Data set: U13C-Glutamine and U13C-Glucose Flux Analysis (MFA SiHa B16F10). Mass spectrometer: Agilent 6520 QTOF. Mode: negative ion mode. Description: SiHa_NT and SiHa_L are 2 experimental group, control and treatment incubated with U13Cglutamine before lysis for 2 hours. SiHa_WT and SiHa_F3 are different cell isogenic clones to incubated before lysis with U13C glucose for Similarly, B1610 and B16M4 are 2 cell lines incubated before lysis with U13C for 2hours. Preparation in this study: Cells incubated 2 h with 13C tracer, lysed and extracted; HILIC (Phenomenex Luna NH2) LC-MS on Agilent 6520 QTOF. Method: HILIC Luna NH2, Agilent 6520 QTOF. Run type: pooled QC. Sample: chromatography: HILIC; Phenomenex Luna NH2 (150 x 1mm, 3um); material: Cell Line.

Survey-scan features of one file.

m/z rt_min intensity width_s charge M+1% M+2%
660.843 12.03 1.3e3 6 - - -
582.878 12.04 1.2e3 12 - - -
738.988 12.04 1.2e3 8 - - -
444.973 12.06 2.5e3 72 - - -
330.996 12.06 1.9e3 66 - - -
248.978 12.06 1.6e3 21 - - -
704.845 12.06 1.4e3 38 - - -
384.952 12.06 1.3e3 46 - - -
441.941 12.06 1.2e3 5 - - -
614.987 12.08 2.1e3 10 - - -
434.946 12.09 2.3e3 59 - - -
626.908 12.09 1.8e3 18 - - -
329.987 12.09 1.5e3 72 - - -
532.982 12.11 3.5e3 69 - - -
446.957 12.11 1.3e3 58 - - -
628.882 12.13 1.5e3 28 - - -
60.019 12.13 1.5e3 59 - - -
451.164 12.13 1.3e3 21 - - -
518.866 12.13 1.2e3 18 - - -
327.045 12.14 1.5e3 19 - - -
235.180 12.14 1.4e3 7 - - -
143.022 12.16 2.7e3 80 - - -
628.890 12.16 1.4e3 21 - - -
523.931 12.16 1.3e3 23 - - -
466.953 12.16 1.2e3 24 - - -
396.962 12.19 2.0e3 50 - - -
500.904 12.19 1.4e3 11 - - -
170.057 12.19 1.3e3 33 - - -
257.050 12.23 2.4e3 17 - - -
358.890 12.28 2.9e3 16 - - -
604.926 12.31 1.9e3 10 - - -
544.909 12.31 1.9e3 19 - - -
259.111 12.31 1.7e3 30 - - -
494.996 12.31 1.3e3 30 - - -
660.826 12.31 1.2e3 18 - - -
99.007 12.33 1.7e3 48 - - -
806.988 12.33 1.7e3 12 - - -
705.992 12.33 1.6e3 38 - - -
546.901 12.33 1.3e3 36 - - -
462.924 12.34 1.9e3 66 - - -
178.982 12.34 1.7e3 17 - - -
419.112 12.34 1.2e3 44 - - -
418.911 12.36 2.2e3 19 - - -
346.017 12.36 1.5e3 8 - - -
478.961 12.36 1.3e3 13 - - -
450.979 12.38 4.1e3 84 - - -
582.861 12.38 1.4e3 12 - - -
600.844 12.38 1.2e3 14 - - -
201.071 12.39 1.8e3 38 - - -
418.959 12.39 1.6e3 19 - - -
626.899 12.39 1.2e3 13 - - -
518.870 12.43 1.2e3 6 - - -
156.950 12.43 1.2e3 8 - - -
292.894 12.44 1.8e3 18 - - -
337.111 12.44 1.7e3 41 - - -
314.953 12.44 1.5e3 17 - - -
436.866 12.44 1.4e3 12 - - -
516.949 12.46 1.7e3 80 - - -
211.077 12.46 1.5e3 45 - - -
302.948 12.46 1.5e3 38 - - -
359.937 12.46 1.2e3 9 - - -
434.948 12.48 2.4e3 41 - - -
380.929 12.48 1.5e3 37 - - -
277.097 12.48 1.2e3 9 - - -
146.028 12.49 2.2e3 103 - - -
277.103 12.49 1.3e3 29 - - -
464.909 12.49 1.2e3 36 - - -
391.287 12.51 1.5e3 9 - - -
257.047 12.53 2.8e3 73 - - -
628.876 12.56 1.2e3 10 - - -
325.021 12.56 1.2e3 7 - - -
392.933 12.56 1.2e3 4 - - -
604.920 12.56 1.2e3 7 - - -
308.099 12.59 2.3e3 22 - - -
178.982 12.59 1.3e3 13 - - -
233.925 12.61 1.2e3 48 - - -
336.960 12.63 2.2e3 88 - - -
464.902 12.63 1.3e3 5 - - -
247.036 12.66 3.1e3 7 - - -
330.994 12.66 1.4e3 27 - - -
436.870 12.68 1.7e3 6 - - -
177.984 12.69 1.9e3 142 - - -
164.977 12.69 1.6e3 22 - - -
352.945 12.71 3.4e3 59 - - -
440.928 12.71 3.1e3 14 - - -
392.938 12.71 1.3e3 12 - - -
380.928 12.74 1.6e3 29 - - -
386.935 12.74 1.2e3 9 - - -
204.971 12.84 4.2e3 69 - - -
254.908 12.84 2.0e3 69 - - -
336.961 12.86 2.2e3 45 - - -
464.896 12.86 1.2e3 7 - - -
270.942 12.89 4.0e3 63 - - -
222.931 12.89 1.2e3 35 - - -
436.865 12.93 1.5e3 42 - - -
376.900 12.96 1.6e3 19 - - -
298.924 12.96 1.2e3 58 - - -
344.871 12.98 1.2e3 13 - - -
238.959 12.99 1.7e3 38 - - -
302.950 12.99 1.5e3 33 - - -
